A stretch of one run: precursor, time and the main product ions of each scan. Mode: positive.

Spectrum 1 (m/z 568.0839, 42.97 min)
strong (> 20 %): 433.246	357.209	341.305	227.201	149.023	129.055 | medium (5–20 %): 555.320	484.259	443.195	435.242	434.249	431.246	425.827	342.308	315.149	241.022	228.204	217.999	211.977	175.133	157.123	147.065

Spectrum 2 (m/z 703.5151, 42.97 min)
strong (> 20 %): 312.326	150.027	149.023 | medium (5–20 %): 360.029	359.028	356.070	355.070	341.305	313.329	300.063	299.062	285.009	279.232	233.175	227.200	225.043	223.064	175.133	167.034	157.122 | weak (≤ 5 %): 361.026	286.010

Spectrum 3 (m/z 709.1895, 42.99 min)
strong (> 20 %): 371.188	341.305	338.341	256.235	255.232	233.174	227.200	199.169	175.133	171.138	157.122	149.023	147.065 | medium (5–20 %): 393.298	368.352	357.209	353.176	350.153	339.345	228.204	172.142	167.034

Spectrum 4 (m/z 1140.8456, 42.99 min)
strong (> 20 %): 375.219	358.211	357.208	339.197	149.023 | medium (5–20 %): 505.224	485.256	467.245	376.222	341.305	340.201	338.189	337.179	336.173	303.125	218.995	167.034	151.977	150.027	129.055	105.034	95.086

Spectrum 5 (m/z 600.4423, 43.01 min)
strong (> 20 %): 569.240	459.112	457.116	358.211	357.209	346.986	344.990	341.992	341.304	337.021	331.120	330.123	326.979	322.013	321.006	319.011	291.089	263.057	249.043	218.995	217.998	175.133

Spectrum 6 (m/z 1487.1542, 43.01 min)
strong (> 20 %): 375.219	358.211	357.208	342.308	341.305	339.196	338.190 | medium (5–20 %): 447.148	431.245	430.237	413.234	376.222	370.179	337.179	336.173	256.075	185.997	151.977	149.023	131.987	129.971	109.101

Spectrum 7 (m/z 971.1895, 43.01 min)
strong (> 20 %): 357.208	227.200	149.023 | medium (5–20 %): 505.225	484.171	411.142	375.219	358.211	339.197	255.232	228.204	150.027 | weak (≤ 5 %): 969.671	506.228	344.990	319.011	199.169	167.034

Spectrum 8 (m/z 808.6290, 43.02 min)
strong (> 20 %): 149.023	129.055 | medium (5–20 %): 341.305	311.294	227.201	175.133	167.034	157.122	150.027	147.065	127.112	117.091	115.076	113.060 | weak (≤ 5 %): 233.174

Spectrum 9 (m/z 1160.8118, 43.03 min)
strong (> 20 %): 375.219	358.211	357.208	339.197 | medium (5–20 %): 505.225	376.222	341.305	337.180	149.023 | weak (≤ 5 %): 447.149	340.201	211.977	117.091	105.034	95.086

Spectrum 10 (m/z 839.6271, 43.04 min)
strong (> 20 %): 149.023	117.091 | medium (5–20 %): 795.540	737.503	679.460	357.208	341.305	233.175	217.998	175.133	167.034	157.122	150.027	147.065	129.055 | weak (≤ 5 %): 621.418	563.378	505.335	330.124	258.930	227.201	133.086

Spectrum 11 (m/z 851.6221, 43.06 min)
strong (> 20 %): 358.211	357.209	149.023	129.055 | medium (5–20 %): 506.229	505.225	495.300	376.221	375.219	359.212	341.304	339.197	334.913	299.062	268.959	227.201	175.133	167.034	157.122	150.027	147.065	121.101

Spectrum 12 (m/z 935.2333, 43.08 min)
strong (> 20 %): 933.648	685.418	597.381	573.293	571.295	570.296	485.256	467.245	461.168	459.169	458.170	375.219	358.211	357.208	349.042	342.308	341.305	339.197	338.190	147.065	129.055 | medium (5–20 %): 347.043

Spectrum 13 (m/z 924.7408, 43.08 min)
strong (> 20 %): 435.241	433.246	431.246	357.209	342.308	341.305 | medium (5–20 %): 489.272	434.248	432.250	430.244	417.231	415.235	413.234	375.219	359.207	358.205	339.197	338.190	285.278	267.268	241.021	195.084

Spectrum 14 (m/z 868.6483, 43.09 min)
strong (> 20 %): 412.365	411.362	341.304	303.959	285.949	175.133	157.122	149.023 | medium (5–20 %): 737.504	513.192	413.369	357.208	279.231	233.174	227.200	211.976	167.034	147.065	135.117	133.086	129.055	121.101

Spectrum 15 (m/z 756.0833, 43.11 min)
strong (> 20 %): 147.065	129.055	111.044 | medium (5–20 %): 341.305	227.200 | weak (≤ 5 %): 357.208

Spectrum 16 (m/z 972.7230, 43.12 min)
strong (> 20 %): 227.200	149.023 | medium (5–20 %): 357.208	228.204	71.086 | weak (≤ 5 %): 105.034	95.086

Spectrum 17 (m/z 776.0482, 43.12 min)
strong (> 20 %): 149.023	147.065	129.055	111.044 | medium (5–20 %): 357.208	167.034

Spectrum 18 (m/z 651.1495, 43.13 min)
strong (> 20 %): 557.185	341.305	233.174	227.200	175.133	157.122	149.023	147.065 | medium (5–20 %): 613.212	558.190	539.174	447.149	393.298	383.886	359.029	357.208	309.279	307.263	299.062	199.169	171.138	135.117

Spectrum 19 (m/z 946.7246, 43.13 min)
strong (> 20 %): 505.225	447.149	427.236	357.208	341.305	339.197	331.120	315.110	202.985	149.023 | medium (5–20 %): 485.256	445.153	437.147	429.230	413.235	375.219	358.212	338.190	333.121	325.021	317.105	218.995

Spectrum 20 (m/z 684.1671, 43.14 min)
strong (> 20 %): 360.028	359.028	355.070	341.305	313.329	312.326	299.062	285.010	256.235	255.232	227.200	225.043	175.133	171.138	149.023 | medium (5–20 %): 372.894	233.174	223.063	172.141	167.056	157.122	147.065

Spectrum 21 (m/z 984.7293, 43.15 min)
strong (> 20 %): 416.147	357.209	341.305	259.169	149.023 | medium (5–20 %): 695.401	577.155	575.069	557.185	557.058	505.222	447.150	429.233	417.152	375.220	342.310	339.199	227.200	203.107	175.133	167.034	157.122

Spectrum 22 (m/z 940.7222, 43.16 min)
strong (> 20 %): 357.209	341.305	271.011	149.023 | medium (5–20 %): 505.225	430.216	415.235	413.235	412.237	375.220	359.209	358.206	356.212	342.308	339.198	338.192	273.006	247.048	237.115	233.031	167.034	150.027

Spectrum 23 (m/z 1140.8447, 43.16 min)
strong (> 20 %): 375.219	357.208	341.305	339.197	149.023 | medium (5–20 %): 505.224	485.256	467.245	376.222	371.187	358.211	338.189	336.174	319.010	218.995	167.034	151.977	150.027	105.034	95.086	90.948	81.070

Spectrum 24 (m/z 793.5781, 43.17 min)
strong (> 20 %): 357.208	149.023 | medium (5–20 %): 505.225	375.219	358.211	344.990	341.305	339.198	319.011	279.232	175.133	167.034	150.027	147.065	129.055	127.112	121.102	117.091	115.076	111.045 | weak (≤ 5 %): 135.117

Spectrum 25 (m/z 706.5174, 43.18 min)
strong (> 20 %): 255.232	175.133	171.138	149.023	147.065	129.055	117.091	115.076	111.044	101.060	99.081 | medium (5–20 %): 341.305	233.174	227.201	199.169	167.034	157.122	130.058	121.101	109.102	108.086	101.097

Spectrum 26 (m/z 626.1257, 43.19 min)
strong (> 20 %): 227.200	149.023 | medium (5–20 %): 359.028	357.208	355.069	341.305	299.062	285.010	233.174	223.063	175.133	157.122 | weak (≤ 5 %): 342.308	133.086

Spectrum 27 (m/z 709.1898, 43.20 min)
strong (> 20 %): 371.188	341.305	338.341	255.232	233.175	227.201	199.169	175.133	171.138	157.122	149.023	147.065 | medium (5–20 %): 357.209	353.177	352.170	350.153	342.309	307.263	291.216	256.236	228.204	150.027

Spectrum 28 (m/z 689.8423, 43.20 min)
strong (> 20 %): 357.209	341.305	300.289	233.174	175.133	157.122	149.023 | medium (5–20 %): 687.491	679.457	505.336	393.298	362.138	359.028	342.308	339.196	313.272	307.262	299.061	282.279	279.231	227.200	176.137

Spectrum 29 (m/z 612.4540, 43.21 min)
strong (> 20 %): 355.070	342.990	341.305	285.009	227.201	175.133	149.023 | medium (5–20 %): 447.149	437.105	356.070	351.089	344.990	341.993	324.979	319.011	317.011	307.100	299.061	256.264	233.175	228.204	157.122

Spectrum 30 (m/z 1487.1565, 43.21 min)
strong (> 20 %): 447.149	375.219	357.208	342.308	341.305	339.197	338.190	336.174 | medium (5–20 %): 503.175	431.245	430.238	413.234	370.180	358.212	337.179	280.107	185.997	151.977	149.023	131.987	129.971	109.102

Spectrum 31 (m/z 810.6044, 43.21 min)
strong (> 20 %): 149.023 | medium (5–20 %): 341.305	175.133	167.034	150.027	147.065	129.055	127.112	117.091	115.076	113.060

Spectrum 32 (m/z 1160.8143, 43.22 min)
strong (> 20 %): 375.219	358.211	357.208	339.197 | medium (5–20 %): 505.224	413.267	376.222	341.304	337.179	211.977	149.023 | weak (≤ 5 %): 447.149	340.201	105.034	95.086

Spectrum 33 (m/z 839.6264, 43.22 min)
strong (> 20 %): 175.133	149.023	117.091 | medium (5–20 %): 375.217	357.208	341.305	255.232	233.174	167.034	157.122	150.027	133.086	129.055 | weak (≤ 5 %): 276.941	258.929	227.200

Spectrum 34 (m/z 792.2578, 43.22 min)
strong (> 20 %): 505.224	375.219	358.212	357.208	344.990	341.305	339.197	319.011	233.174	175.133	167.034 | medium (5–20 %): 617.351	569.241	506.227	457.115	311.293	307.262	291.089	263.057	255.231	249.043	227.201

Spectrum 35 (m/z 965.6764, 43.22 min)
strong (> 20 %): 721.415	696.402	695.399	578.157	577.155	551.175	533.164	457.264	448.152	447.149	389.160	341.305	195.084	149.023 | medium (5–20 %): 722.417	583.166	485.167	471.149	458.268	416.147	384.930	357.210

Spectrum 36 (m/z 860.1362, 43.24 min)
strong (> 20 %): 417.255	415.175	377.187	375.219	361.193	357.209	341.305	339.197	175.133	149.023 | medium (5–20 %): 834.241	473.317	471.237	416.144	362.196	358.212	342.308	338.190	336.173	307.263	167.034	157.122

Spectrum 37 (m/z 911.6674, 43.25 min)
strong (> 20 %): 378.289	228.204	227.201 | medium (5–20 %): 415.274	378.791	341.305	245.158 | weak (≤ 5 %): 259.169

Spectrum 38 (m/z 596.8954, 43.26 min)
strong (> 20 %): 357.208	149.023 | medium (5–20 %): 505.225	375.219	358.212	342.991	341.305	339.197	319.011	317.010	307.099	167.034	150.027	117.091	115.076	105.034	95.086	87.045 | weak (≤ 5 %): 344.991	324.980	211.976	109.102

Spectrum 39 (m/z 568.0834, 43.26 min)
strong (> 20 %): 435.242	433.246	341.305	227.201	149.023 | medium (5–20 %): 436.244	434.249	432.249	431.247	425.828	415.235	359.209	358.213	357.209	342.308	243.017	241.022	228.204	208.995	175.133	129.055	123.117

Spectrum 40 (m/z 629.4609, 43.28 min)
strong (> 20 %): 227.201	175.133 | medium (5–20 %): 359.028	357.068	356.070	355.070	341.305	299.061	285.010	233.175	228.204	223.064 | weak (≤ 5 %): 225.042

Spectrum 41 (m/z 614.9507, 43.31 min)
strong (> 20 %): 457.114	447.149	437.105	344.991	342.990	341.305	321.006	319.011	317.011	307.100	263.058	256.263	233.174	228.204	227.201	175.133 | medium (5–20 %): 393.297	351.089	346.985	342.308	324.979	291.089

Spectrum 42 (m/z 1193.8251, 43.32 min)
strong (> 20 %): 414.269	413.266	301.141	149.023 | medium (5–20 %): 357.208	341.305	302.144	189.016	171.005	113.060	105.034	95.086	89.060 | weak (≤ 5 %): 133.086	109.102	87.045

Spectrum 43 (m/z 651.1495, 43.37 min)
strong (> 20 %): 341.305	233.175	227.200	175.133	171.138	157.122	149.023 | medium (5–20 %): 557.185	447.149	383.886	362.139	359.028	309.278	307.263	299.062	285.009	264.065	199.169	176.136	175.076	159.138	147.065

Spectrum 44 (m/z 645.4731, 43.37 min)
strong (> 20 %): 643.466	341.305	285.299	284.295	233.175	175.133	157.122	149.023	135.117 | medium (5–20 %): 621.419	563.376	505.336	447.293	389.249	362.140	357.209	342.309	319.299	312.326	307.262	264.065	149.133

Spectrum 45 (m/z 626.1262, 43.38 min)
strong (> 20 %): 227.201	175.133	149.023 | medium (5–20 %): 359.028	355.070	341.305	299.062	285.010	233.175	223.064	157.122	133.086 | weak (≤ 5 %): 621.417	357.208	225.043	167.034

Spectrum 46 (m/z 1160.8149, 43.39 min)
strong (> 20 %): 375.219	358.211	357.208	339.197 | medium (5–20 %): 505.224	447.149	413.266	376.222	341.305	211.977	149.023 | weak (≤ 5 %): 340.201	337.179	105.034	95.086

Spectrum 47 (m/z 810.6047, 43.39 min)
strong (> 20 %): 175.133	149.023	117.091	115.076 | medium (5–20 %): 444.254	411.362	393.298	361.193	341.305	311.295	307.263	233.175	227.201	167.034	157.122	150.027	147.065	133.086	129.055	127.112	113.060 | weak (≤ 5 %): 184.951

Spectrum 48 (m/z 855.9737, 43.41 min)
strong (> 20 %): 853.586	795.541	737.504	497.345	496.301	495.300	485.254	444.258	443.272	361.194	359.027	357.209	355.068	341.305	307.263	299.062	233.175	227.200	225.043 | medium (5–20 %): 597.380	339.196	199.169

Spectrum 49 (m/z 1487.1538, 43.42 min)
strong (> 20 %): 375.219	357.208	341.305	339.196	338.190	336.174 | medium (5–20 %): 447.149	431.244	413.234	376.222	370.180	358.212	342.308	337.178	280.108	242.060	151.977	146.974	131.987	129.971	113.060	109.102

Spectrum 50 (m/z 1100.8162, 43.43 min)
strong (> 20 %): 430.247	357.209	341.305 | medium (5–20 %): 486.275	431.247	413.234	412.237	401.284	381.297	375.220	370.180	358.212	356.212	342.308	339.197	338.192	336.173	285.279	267.268	238.024 | weak (≤ 5 %): 696.501	382.300

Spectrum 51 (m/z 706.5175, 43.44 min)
strong (> 20 %): 227.200	175.133	149.023	147.065	129.055	117.091	115.076	111.044	101.060	99.081 | medium (5–20 %): 341.305	255.232	233.175	199.169	171.138	157.122	133.086	130.058	113.060	109.102	108.086	101.097

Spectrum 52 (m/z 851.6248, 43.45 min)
strong (> 20 %): 495.300	375.220	359.028	358.212	357.208	355.070	339.198	299.062	227.200	175.133	149.023 | medium (5–20 %): 506.228	505.226	441.413	376.223	359.213	341.305	340.200	307.263	285.009	157.122	133.086

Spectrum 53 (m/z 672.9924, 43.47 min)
strong (> 20 %): 341.305	227.201 | medium (5–20 %): 393.300	355.070	342.308	312.326	307.263	299.061	233.175	228.204 | weak (≤ 5 %): 356.070

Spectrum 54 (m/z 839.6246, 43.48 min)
strong (> 20 %): 175.133	149.023	117.091 | medium (5–20 %): 795.546	737.500	679.460	621.418	563.376	505.334	447.285	357.208	341.305	307.263	276.940	258.929	255.232	233.174	227.200	167.034	157.122	150.027	133.086

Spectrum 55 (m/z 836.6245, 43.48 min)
strong (> 20 %): 795.542	505.224	447.151	412.366	411.362	375.220	359.028	357.209	342.307	341.305	339.197	307.263	299.062	255.231	233.175	227.200	211.970	175.133 | medium (5–20 %): 737.503	679.460	409.346	255.933

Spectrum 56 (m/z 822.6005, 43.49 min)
strong (> 20 %): 341.305	175.133	149.023	117.091	115.076 | medium (5–20 %): 447.150	429.259	357.208	342.309	311.294	307.263	299.061	267.268	227.200	171.138	167.034	157.122	150.027	133.086	129.055	123.117	119.086

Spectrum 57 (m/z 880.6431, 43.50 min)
strong (> 20 %): 417.255	362.196	361.192	227.200	149.023 | medium (5–20 %): 521.315	511.292	473.318	418.258	357.209	341.305	307.264	305.130	301.917	266.958	265.963	175.133	157.122	133.086 | weak (≤ 5 %): 393.298	299.061	147.080

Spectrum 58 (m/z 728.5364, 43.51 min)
strong (> 20 %): 399.295	357.209	341.305	338.341	307.263	233.175	227.201	175.133	167.034	157.122 | medium (5–20 %): 679.461	621.419	563.378	505.335	447.292	413.268	401.286	393.298	342.308	339.345	299.062	255.232

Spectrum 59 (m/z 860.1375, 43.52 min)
strong (> 20 %): 417.255	362.195	361.192	357.208	341.305	175.133	149.023 | medium (5–20 %): 473.317	426.373	418.258	411.362	375.219	342.307	339.197	338.190	336.173	307.263	305.130	239.107	233.174	157.122	133.086

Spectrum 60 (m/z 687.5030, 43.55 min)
strong (> 20 %): 687.495	685.486	361.026	360.029	359.028	356.070	355.070	341.305	310.310	307.263	299.061	285.009	233.175	227.200	225.042	223.063 | medium (5–20 %): 357.208	357.068	342.307	313.273	291.216	255.231

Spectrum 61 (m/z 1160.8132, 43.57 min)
strong (> 20 %): 375.219	357.208	339.198 | medium (5–20 %): 505.225	376.222	358.211	341.305	337.180	149.023	113.060	105.034 | weak (≤ 5 %): 340.201	211.977

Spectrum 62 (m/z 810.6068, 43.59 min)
strong (> 20 %): 175.133	149.023	117.091	115.076	113.060 | medium (5–20 %): 444.254	443.272	407.332	393.297	357.210	341.305	311.295	307.263	299.062	233.175	227.200	167.034	157.122	147.065	133.086	129.055	127.112

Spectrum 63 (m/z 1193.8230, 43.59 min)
strong (> 20 %): 414.269	413.266	357.209	301.141	149.023 | medium (5–20 %): 375.219	302.145	189.016	171.005	150.027	113.060	89.060 | weak (≤ 5 %): 358.212	167.034	105.034

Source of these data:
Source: Theonella swinhoei
Instrument: Q Exactive
Study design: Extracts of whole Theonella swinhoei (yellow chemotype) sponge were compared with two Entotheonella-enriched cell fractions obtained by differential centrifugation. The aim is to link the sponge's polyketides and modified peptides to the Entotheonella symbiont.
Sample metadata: strain: yellow chemotype
Dataset: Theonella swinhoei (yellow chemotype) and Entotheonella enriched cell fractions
